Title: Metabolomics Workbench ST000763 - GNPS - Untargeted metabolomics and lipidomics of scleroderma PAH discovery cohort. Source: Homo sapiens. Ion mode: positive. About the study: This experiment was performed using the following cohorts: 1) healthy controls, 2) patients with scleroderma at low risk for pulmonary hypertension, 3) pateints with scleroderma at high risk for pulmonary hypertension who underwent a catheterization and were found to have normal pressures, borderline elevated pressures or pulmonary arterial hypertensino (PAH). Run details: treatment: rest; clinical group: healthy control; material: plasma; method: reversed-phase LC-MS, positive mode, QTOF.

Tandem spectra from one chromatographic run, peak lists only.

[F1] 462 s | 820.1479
HIGH, >50%: 820.1516. LOW, <10%: 790.6174 / 184.0719 / 760.6268 / 612.6082 / 630.6201 / 613.6237 / 604.5984 / 586.5927 / 761.5740 / 762.5778 / 631.6324 / 761.0806 / 817.5207 / 792.5527 / 605.6157 / 793.6860 / 587.6010 / 606.6125 / 185.0770 / 186.0774 / 636.6360 / 790.1226 / 760.6075.

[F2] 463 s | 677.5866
HIGH, >50%: 677.5836 / 579.5358. MID, 10-50%: 59.0633. LOW, <10%: 617.1721 / 407.2592 / 660.5273.

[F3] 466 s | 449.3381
HIGH, >50%: 449.3371 / 59.0633. MID, 10-50%: 419.3314. LOW, <10%: 366.2344 / 428.8283 / 428.8108 / 410.3051.

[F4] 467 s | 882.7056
HIGH, >50%: 824.6505. MID, 10-50%: 184.0728. LOW, <10%: 852.6386.

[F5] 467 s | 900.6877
HIGH, >50%: 900.6814. MID, 10-50%: 813.6836 / 184.0727. LOW, <10%: 842.6646 / 841.5997.

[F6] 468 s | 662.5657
HIGH, >50%: 662.5703 / 627.5347 / 645.5442. MID, 10-50%: 339.2885 / 363.2909 / 365.3070. LOW, <10%: 337.2710 / 289.2527 / 644.6077 / 271.2401 / 367.3191 / 626.5835 / 261.2302 / 263.2359 / 265.2542 / 614.5797 / 335.2630 / 81.0710 / 262.2510 / 121.0988 / 191.1768.

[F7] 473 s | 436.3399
HIGH, >50%: 436.3425 / 149.0235 / 391.2856. MID, 10-50%: 167.0347 / 279.1566. LOW, <10%: 419.3080 / 275.1588 / 113.1350 / 419.3320 / 261.1475 / 71.0867 / 353.1685 / 353.2072 / 401.2182 / 252.1285 / 251.1546 / 127.0872.

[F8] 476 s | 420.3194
HIGH, >50%: 420.3196. MID, 10-50%: 411.3124 / 162.9449 / 222.0219. LOW, <10%: 325.0426 / 381.7909 / 403.1485 / 264.2735 / 149.0217 / 281.0166 / 297.0058 / 378.1620 / 337.2330 / 337.1870 / 313.0112 / 309.0474 / 118.9218 / 402.3172 / 355.0922 / 250.2556 / 403.2392 / 382.1826 / 167.0294 / 118.9153 / 311.0199 / 129.0211 / 93.0725 / 162.9679.

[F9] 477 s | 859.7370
HIGH, >50%: 801.6849. MID, 10-50%: 184.0730.

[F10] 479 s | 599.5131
HIGH, >50%: 599.5077. MID, 10-50%: 413.2637. LOW, <10%: 59.0637 / 208.1026 / 193.1946 / 88.1108.

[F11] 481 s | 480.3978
HIGH, >50%: 88.1123 / 480.3940. MID, 10-50%: 89.1175 / 420.3209. LOW, <10%: 411.3104 / 420.8184 / 264.2685 / 397.2607 / 445.3752 / 439.1530 / 397.2087 / 392.3013 / 90.1207 / 223.0619 / 421.3265 / 420.3508.

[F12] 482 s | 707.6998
HIGH, >50%: 707.7010. MID, 10-50%: 88.1131 / 602.5880. LOW, <10%: 620.5982 / 262.2498 / 690.5673 / 584.5668 / 690.5978 / 280.2670 / 672.6284 / 630.5247.

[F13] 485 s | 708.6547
HIGH, >50%: 88.1123 / 708.6541. MID, 10-50%: 663.4510 / 607.4028 / 690.5456 / 691.5436 / 603.6021 / 551.3384. LOW, <10%: 607.3653 / 621.6019 / 495.2750 / 664.5651 / 593.5363 / 593.5500 / 655.6301 / 263.2585 / 439.2111 / 673.5844 / 667.2620 / 663.4764 / 663.5012 / 89.1123 / 621.5763 / 621.6255 / 603.5630 / 551.3042 / 495.2463 / 262.2593.

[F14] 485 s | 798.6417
HIGH, >50%: 780.6713 / 618.6194. MID, 10-50%: 264.2691 / 600.6071. LOW, <10%: 636.6280 / 602.6218 / 282.2798 / 391.2848 / 588.6064.

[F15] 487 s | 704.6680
HIGH, >50%: 704.6627. MID, 10-50%: 184.0717. LOW, <10%: 59.0629 / 628.6016 / 185.0819 / 628.5775 / 125.0008 / 161.1316.

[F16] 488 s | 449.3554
HIGH, >50%: 59.0631. MID, 10-50%: 419.3453 / 428.8259. LOW, <10%: 410.3376 / 419.3660 / 93.0680 / 107.0872 / 410.3209.

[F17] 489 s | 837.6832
HIGH, >50%: 837.6779. MID, 10-50%: 778.6055 / 654.6140. LOW, <10%: 835.0066.

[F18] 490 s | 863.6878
HIGH, >50%: 863.6872. MID, 10-50%: 804.6211 / 680.6324. LOW, <10%: 837.6880 / 722.6432 / 184.0725 / 805.6924 / 838.6948 / 654.6216.

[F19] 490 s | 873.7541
HIGH, >50%: 815.6988. MID, 10-50%: 873.7529 / 184.0735.

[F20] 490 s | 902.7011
HIGH, >50%: 902.6956. MID, 10-50%: 815.6982 / 184.0729. LOW, <10%: 843.6133 / 844.6710 / 719.6150.

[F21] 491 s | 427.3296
HIGH, >50%: 427.3260. MID, 10-50%: 418.3210 / 162.9470. LOW, <10%: 264.2679 / 222.0186 / 295.2036 / 185.1174 / 118.9199 / 184.0763 / 376.3926 / 308.2111 / 86.1025 / 104.1061 / 397.7863 / 406.3332 / 59.0627 / 88.1141 / 412.3217 / 139.1098 / 322.2187 / 340.1754 / 406.3422 / 409.2750 / 365.1528.

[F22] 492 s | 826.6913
HIGH, >50%: 815.6994. MID, 10-50%: 184.0731 / 778.6052. LOW, <10%: 654.6163 / 816.7014 / 808.6931.

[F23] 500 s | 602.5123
HIGH, >50%: 602.5193 / 88.1127. LOW, <10%: 370.3623 / 525.2296 / 370.3418 / 515.2965 / 417.2635 / 585.4409 / 567.5417 / 416.2594.

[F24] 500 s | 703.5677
HIGH, >50%: 703.5698. MID, 10-50%: 184.0729. LOW, <10%: 313.1790 / 124.9985.

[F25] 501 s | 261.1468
HIGH, >50%: 98.9759. MID, 10-50%: 141.0463 / 160.0392 / 159.0295 / 201.1125 / 201.0664 / 139.9990 / 159.0004 / 141.0084 / 99.9793 / 219.1110 / 200.9714. LOW, <10%: 178.0582 / 82.9989 / 101.9516 / 88.1129 / 174.1149 / 159.0385 / 141.0033 / 201.0174 / 159.9974.

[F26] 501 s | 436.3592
HIGH, >50%: 149.0232 / 391.2874. MID, 10-50%: 167.0334 / 279.1571. LOW, <10%: 113.1319 / 71.0877 / 353.2192 / 419.3005 / 261.1485 / 349.1917 / 419.3630.

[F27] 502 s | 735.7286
HIGH, >50%: 735.7333. MID, 10-50%: 88.1130 / 630.6211. LOW, <10%: 648.6285 / 264.2673 / 612.6161 / 636.6603 / 604.5990 / 184.0742 / 636.6282 / 718.5309.

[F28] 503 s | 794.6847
HIGH, >50%: 794.6848. MID, 10-50%: 264.2690. LOW, <10%: 614.6233 / 184.0748 / 616.6443 / 751.5673 / 734.5835 / 632.6442 / 734.5421 / 577.5186 / 780.5563 / 602.6185 / 252.2655 / 354.2701.

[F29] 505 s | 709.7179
HIGH, >50%: 709.7170. MID, 10-50%: 88.1135 / 604.6041. LOW, <10%: 622.6116 / 264.2683 / 586.5926 / 632.6179.

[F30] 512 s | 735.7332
HIGH, >50%: 735.7340. MID, 10-50%: 88.1136 / 630.6158. LOW, <10%: 648.6292 / 262.2525 / 612.6102 / 618.6165 / 733.3922.

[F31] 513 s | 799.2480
HIGH, >50%: 392.2881 / 184.0731. MID, 10-50%: 391.2913 / 59.0636 / 670.6088 / 687.4929 / 279.1579 / 149.0259 / 337.2742. LOW, <10%: 739.5479 / 658.6169.

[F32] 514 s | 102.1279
HIGH, >50%: 102.1295. MID, 10-50%: 60.0480 / 60.0846 / 58.0678. LOW, <10%: 74.0985 / 72.0827 / 53.0057.

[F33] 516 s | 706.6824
HIGH, >50%: 706.6797. MID, 10-50%: 385.3463 / 689.5784. LOW, <10%: 59.0632 / 333.2795 / 671.5652 / 339.2891 / 591.5760 / 407.3125 / 646.6224 / 367.3324 / 409.3701 / 671.6134 / 630.6385 / 648.6558 / 203.1785 / 161.1315 / 184.0762 / 629.5642 / 337.2724 / 257.2264 / 630.6105 / 629.5217 / 689.6253 / 647.6126 / 285.2554 / 189.1647 / 565.5120.

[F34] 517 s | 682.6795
HIGH, >50%: 619.6190. MID, 10-50%: 682.6826 / 637.6356 / 264.2672 / 265.2720. LOW, <10%: 665.4496 / 618.6194 / 601.6025 / 647.6006 / 282.2830 / 59.0640 / 636.6213 / 589.6075 / 601.6292 / 496.2684 / 283.2825 / 609.3987.

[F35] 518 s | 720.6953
HIGH, >50%: 720.6953. MID, 10-50%: 579.5312. LOW, <10%: 619.6257 / 59.0624 / 644.6260 / 601.6097 / 88.1127 / 184.0695 / 369.3504 / 662.6420 / 605.5382 / 264.2635 / 660.6035 / 618.6270 / 605.5578 / 685.6505 / 702.6097 / 253.2563 / 644.6627 / 102.1264 / 313.1454 / 718.2913 / 703.5770 / 702.5366 / 675.6614.

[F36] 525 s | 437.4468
HIGH, >50%: 392.2876 / 149.0224 / 88.1124. MID, 10-50%: 437.4457 / 150.0252 / 167.0352 / 280.1616 / 262.1537. LOW, <10%: 391.2862 / 350.2327 / 377.2332 / 420.3165 / 256.9657 / 350.1930 / 354.2020 / 354.2455 / 350.3462 / 377.2017 / 71.0853 / 279.1657 / 350.3369 / 168.0393 / 402.3098 / 113.1395.

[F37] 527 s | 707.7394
HIGH, >50%: 707.7356. MID, 10-50%: 88.1128 / 644.6323. LOW, <10%: 672.5994 / 620.6319 / 662.6417 / 338.2725 / 262.2503 / 337.2747 / 647.5595 / 667.2340 / 409.3690 / 266.2820 / 59.0617 / 626.6022 / 630.5380 / 672.6316 / 410.3614 / 639.6463 / 621.6376 / 690.6901 / 630.5530 / 667.2608 / 638.6579 / 590.6270 / 608.6306 / 690.7363 / 385.3643.

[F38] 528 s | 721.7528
HIGH, >50%: 580.5380 / 620.6323 / 451.2218. MID, 10-50%: 102.1280 / 370.3546 / 88.1134 / 59.0627 / 606.5510 / 658.6570 / 369.3520 / 704.5827 / 622.6476 / 704.6045 / 662.6587 / 676.6481 / 354.3804. LOW, <10%: 644.6230 / 705.5057 / 644.6505 / 184.0732 / 661.6256 / 686.6915 / 686.6017 / 337.2808 / 424.3875 / 634.6497 / 313.2860 / 632.6172.

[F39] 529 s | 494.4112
HIGH, >50%: 102.1284 / 494.4115. MID, 10-50%: 103.1316. LOW, <10%: 365.1826 / 477.3089 / 88.1134 / 407.2333 / 407.2652 / 60.0811 / 421.2440 / 104.1343 / 411.2564 / 393.1951 / 477.2444 / 104.0691.

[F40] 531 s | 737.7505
HIGH, >50%: 737.7477. MID, 10-50%: 88.1133 / 632.6337 / 650.6443. LOW, <10%: 264.2686 / 614.6216 / 735.4000 / 702.5786.

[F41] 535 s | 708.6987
HIGH, >50%: 708.6962. MID, 10-50%: 59.0632. LOW, <10%: 632.6354 / 411.3473 / 435.3465 / 673.6151 / 650.6393 / 264.2678 / 88.1131 / 549.4906 / 409.3355 / 409.3633 / 369.3534 / 603.5337 / 706.4381 / 663.4465.

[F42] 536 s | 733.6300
HIGH, >50%: 634.6489 / 632.6363 / 184.0721. MID, 10-50%: 88.1130 / 673.6194 / 369.3518 / 370.3570 / 614.6120 / 185.0780 / 716.6465 / 616.6602 / 715.6008 / 616.6328 / 698.6370 / 548.3290 / 673.3501 / 716.5842. LOW, <10%: 671.8073 / 670.5568 / 133.0826 / 311.3172 / 89.1180 / 369.3770 / 716.6201.

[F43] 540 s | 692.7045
HIGH, >50%: 692.7035. MID, 10-50%: 59.0630. LOW, <10%: 674.6722 / 657.5693 / 601.5214 / 393.3374 / 88.1140 / 634.6508 / 404.2466 / 347.1736 / 348.1856 / 577.5191 / 339.2892 / 657.6355 / 675.6835 / 459.2978 / 619.5194 / 674.5937 / 460.3058 / 369.3551 / 403.2421 / 337.2701 / 313.2686 / 369.3400 / 102.1275 / 660.6443 / 279.2884 / 675.4967.

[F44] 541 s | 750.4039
HIGH, >50%: 709.3798. MID, 10-50%: 750.4063. LOW, <10%: 88.1132 / 432.3517.

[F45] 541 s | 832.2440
HIGH, >50%: 832.2433. MID, 10-50%: 355.0702 / 184.0738. LOW, <10%: 281.0521 / 503.1105 / 429.0871 / 772.6180 / 773.5123 / 221.0862 / 649.5070 / 341.0219 / 415.0440 / 649.5306 / 601.4996 / 266.9977 / 400.9869 / 369.1252 / 577.1210 / 725.3681 / 772.5864 / 207.0332 / 577.1503 / 147.0649 / 815.6221 / 520.4473 / 514.3603 / 295.1084 / 773.4859.

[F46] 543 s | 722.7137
HIGH, >50%: 722.7139. LOW, <10%: 369.3517 / 59.0624 / 607.5616 / 646.6542 / 704.6938 / 425.3703 / 579.5342 / 705.5145 / 451.2167 / 581.5388 / 623.6514 / 671.5854 / 686.6371 / 664.6590 / 522.5289 / 687.6228 / 367.3326 / 720.4089 / 88.1149.

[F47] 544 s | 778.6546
HIGH, >50%: 778.6581 / 743.6231. MID, 10-50%: 473.3313 / 221.0481 / 761.6301. LOW, <10%: 725.6150 / 461.2935 / 713.5743 / 731.5926 / 193.0170 / 237.0439 / 489.3266 / 760.6481 / 209.0132 / 491.3412.

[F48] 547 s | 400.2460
HIGH, >50%: 88.1123. LOW, <10%: 383.2921 / 299.2062 / 339.9800 / 74.0968.

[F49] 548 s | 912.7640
HIGH, >50%: 912.7587. MID, 10-50%: 615.4995 / 895.7394 / 599.5031. LOW, <10%: 877.7256 / 613.4826 / 617.5121 / 601.5239 / 575.5009 / 824.6436 / 577.5209 / 769.5980 / 597.4810 / 894.7147 / 621.4872 / 589.4910 / 593.4509 / 184.0738 / 591.4949.

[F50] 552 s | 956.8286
HIGH, >50%: 956.8148. MID, 10-50%: 647.5037 / 645.4862 / 939.7196. LOW, <10%: 88.1124 / 611.4683 / 649.5214 / 939.6707 / 621.4910 / 635.4665 / 637.4832 / 337.2732 / 643.4687 / 659.4728 / 938.7480 / 921.7405 / 920.7595 / 361.2799 / 613.5142 / 603.5440 / 184.0728 / 921.7775 / 603.5197 / 275.2018 / 921.7919 / 896.5517 / 299.1346 / 855.7214.

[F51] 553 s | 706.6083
HIGH, >50%: 369.3526. MID, 10-50%: 706.6064 / 671.5773 / 367.3357. LOW, <10%: 689.7179 / 243.2077 / 147.1186 / 641.6154 / 654.6025 / 303.2322 / 385.3496 / 161.1338 / 259.2327 / 189.1644 / 688.6780 / 257.2234 / 217.1912.
